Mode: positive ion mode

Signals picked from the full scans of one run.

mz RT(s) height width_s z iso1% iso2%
639.666 994 1.6e1 4 - - -
173.079 994 7.5e0 5 - - -
499.501 994 6.1e0 4 - - -
565.549 995 2.6e1 12 - - -
112.092 995 1.2e1 7 - - -
186.985 995 1.1e1 5 - - -
561.522 995 1.1e1 3 - - -
273.175 995 3.1e1 8 - - -
703.472 995 2.8e1 5 - - -
588.544 995 1.9e1 4 - - -
520.500 995 1.4e1 6 - - -
541.566 995 1.0e1 4 - - -
725.699 995 7.1e0 7 - - -
589.544 996 2.3e1 4 - - -
534.502 996 2.2e1 6 - - -
609.597 996 2.1e1 6 - - -
673.631 996 1.4e1 5 - - -
720.708 996 1.3e1 6 - - -
760.770 996 1.2e1 4 - - -
158.969 996 9.1e0 4 - - -
102.128 996 3.6e1 8 - - -
580.582 996 3.5e1 5 - - -
602.560 996 2.6e1 4 - - -
616.589 996 2.3e1 5 - - -
540.549 996 2.2e1 6 - - -
624.644 996 2.1e1 6 - - -
603.557 996 1.9e1 5 - - -
184.987 996 1.9e1 4 - - -
673.650 996 1.5e1 6 - - -
250.180 996 1.4e1 14 - - -
157.085 996 1.2e1 5 - - -
612.197 996 7.7e0 4 - - -
630.599 997 2.8e1 4 - - -
605.577 997 2.4e1 4 - - -
571.492 997 1.6e1 11 - - -
453.791 997 1.0e1 3 - - -
684.665 997 9.3e0 4 - - -
645.608 997 2.0e1 4 - - -
524.506 997 1.4e1 5 - - -
265.967 997 1.4e1 4 - - -
662.660 998 3.2e1 6 - - -
635.639 998 2.1e1 5 - - -
567.574 998 2.0e1 3 - - -
638.655 998 2.5e1 13 - - -
521.486 998 9.1e0 3 - - -
621.610 999 2.7e1 4 - - -
617.573 999 1.6e1 5 - - -
185.117 999 9.1e0 10 - - -
550.530 1000 2.4e1 4 - - -
722.664 1000 8.2e0 5 - - -
564.554 1000 3.3e1 5 - - -
702.676 1000 1.6e1 9 - - -
500.510 1000 7.1e0 4 - - -
669.607 1001 9.1e0 4 - - -
468.435 1001 8.1e0 2 - - -
648.635 1001 3.4e1 4 - - -
637.645 1001 3.1e1 8 - - -
590.568 1001 2.7e1 3 - - -
605.592 1001 2.4e1 6 - - -
372.329 1001 2.2e1 3 - - -
783.568 1001 2.0e1 7 - - -
631.606 1002 2.0e1 5 - - -
537.510 1002 1.2e1 3 - - -
610.629 1002 3.2e1 5 - - -
549.515 1002 1.7e1 5 - - -
536.507 1002 1.6e1 6 - - -
136.025 1002 1.2e1 8 - - -
149.932 1002 1.0e1 7 - - -
436.359 1003 2.5e1 4 - - -
548.514 1003 2.1e1 9 - - -
630.584 1003 2.0e1 2 - - -
700.693 1003 1.4e1 3 - - -
143.965 1003 1.2e1 7 - - -
575.416 1003 7.1e0 4 - - -
576.551 1003 3.1e1 10 - - -
550.537 1003 3.0e1 6 - - -
635.616 1003 2.4e1 6 - - -
612.593 1003 2.4e1 6 - - -
506.466 1003 1.0e1 4 - - -
146.988 1004 3.5e1 7 - - -
621.608 1004 2.5e1 2 - - -
609.618 1004 2.5e1 6 - - -
652.681 1004 2.3e1 4 - - -
217.112 1004 1.8e1 7 - - -
622.628 1004 2.9e1 5 - - -
482.470 1004 7.1e0 5 - - -
676.662 1005 2.6e1 8 - - -
629.591 1005 2.2e1 6 - - -
603.554 1005 2.0e1 4 - - -
694.715 1005 1.8e1 4 - - -
575.535 1005 1.8e1 5 - - -
684.653 1005 1.3e1 6 - - -
616.595 1005 2.8e1 5 - - -
523.492 1005 2.3e1 4 - - -
615.554 1005 1.8e1 5 - - -
560.528 1005 1.5e1 5 - - -
710.688 1005 1.4e1 4 - - -
157.086 1005 1.0e1 4 - - -
735.694 1005 9.1e0 5 - - -
124.084 1005 8.5e0 9 - - -
718.690 1006 1.6e1 4 - - -
184.988 1006 1.6e1 6 - - -
129.991 1006 1.2e1 5 - - -
608.614 1006 3.5e1 8 - - -
688.674 1006 2.1e1 3 - - -
567.573 1006 2.1e1 6 - - -
672.621 1006 2.1e1 8 - - -
709.674 1006 1.3e1 4 - - -
112.114 1006 6.1e0 5 - - -
673.634 1007 1.8e1 11 - - -
558.514 1007 1.0e1 5 - - -
564.557 1007 2.7e1 4 - - -
579.570 1007 2.7e1 7 - - -
607.589 1007 2.5e1 4 - - -
670.616 1007 1.8e1 3 - - -
443.340 1007 1.2e1 5 - - -
782.750 1007 1.1e1 6 - - -
550.199 1007 1.1e1 2 - - -
437.341 1007 1.0e1 4 - - -
273.174 1008 3.1e1 4 - - -
646.628 1008 2.8e1 7 - - -
406.341 1008 2.4e1 5 - - -
736.716 1008 1.3e1 3 - - -
705.648 1008 1.2e1 6 - - -
568.446 1008 4.1e0 4 - - -
568.579 1008 3.2e1 5 - - -
644.604 1008 2.5e1 4 - - -
579.555 1008 2.3e1 8 - - -
339.356 1008 1.4e1 5 - - -
250.183 1008 1.4e1 4 - - -
545.482 1008 1.3e1 4 - - -
265.966 1008 1.2e1 5 - - -
359.251 1008 8.1e0 4 - - -
537.172 1009 3.4e1 5 - - -
678.684 1009 2.6e1 6 - - -
136.022 1009 1.2e1 9 - - -
530.456 1009 8.1e0 5 - - -
690.688 1009 2.6e1 3 - - -
551.542 1009 1.9e1 6 - - -
671.626 1009 1.2e1 5 - - -
158.975 1009 9.1e0 3 - - -
590.566 1010 3.9e1 4 - - -
524.514 1010 2.4e1 5 - - -
562.534 1010 2.3e1 4 - - -
686.670 1010 2.3e1 6 - - -
631.594 1010 2.0e1 5 - - -
557.494 1010 1.2e1 3 - - -
480.467 1010 6.1e0 4 - - -
526.550 1010 1.8e1 3 - - -
702.510 1010 9.1e0 4 - - -
157.078 1010 7.1e0 5 - - -
578.567 1011 3.6e1 10 - - -
146.982 1011 2.9e1 15 - - -
601.543 1011 2.3e1 5 - - -
588.534 1011 2.2e1 3 - - -
614.566 1011 2.1e1 5 - - -
695.685 1011 1.6e1 5 - - -
660.628 1011 2.4e1 6 - - -
680.665 1011 2.3e1 5 - - -
548.526 1012 2.5e1 3 - - -
813.699 1012 7.1e0 5 - - -
102.130 1012 3.5e1 6 - - -
650.665 1012 3.0e1 3 - - -
112.088 1012 1.1e1 5 - - -
167.038 1012 5.9e0 6 - - -
648.638 1013 3.3e1 12 - - -
550.531 1013 2.9e1 3 - - -
666.691 1013 2.1e1 5 - - -
537.505 1013 1.9e1 4 - - -
643.601 1013 1.8e1 8 - - -
659.670 1013 1.0e1 4 - - -
632.608 1013 3.2e1 6 - - -
642.585 1013 2.2e1 3 - - -
641.589 1013 1.8e1 3 - - -
655.601 1013 1.8e1 5 - - -
726.686 1013 1.1e1 2 - - -
484.501 1013 9.1e0 6 - - -
493.465 1013 7.1e0 4 - - -
182.190 1014 3.1e1 3 - - -
591.562 1014 2.6e1 9 - - -
698.646 1014 1.8e1 7 - - -
773.741 1014 7.1e0 3 - - -
234.973 1014 6.1e0 5 - - -
618.599 1014 3.4e1 5 - - -
620.600 1014 3.3e1 5 - - -
623.625 1014 3.1e1 4 - - -
554.559 1014 2.7e1 4 - - -
392.304 1014 1.8e1 4 - - -
585.534 1014 1.5e1 4 - - -
170.098 1014 1.3e1 3 - - -
629.576 1015 1.7e1 11 - - -
731.672 1015 1.2e1 5 - - -
709.650 1015 1.1e1 5 - - -
505.451 1015 1.1e1 6 - - -
639.681 1015 1.0e1 6 - - -
146.985 1015 3.4e1 7 - - -
634.620 1015 3.3e1 5 - - -
664.676 1015 3.0e1 4 - - -
632.620 1015 2.5e1 7 - - -
619.586 1015 2.4e1 4 - - -
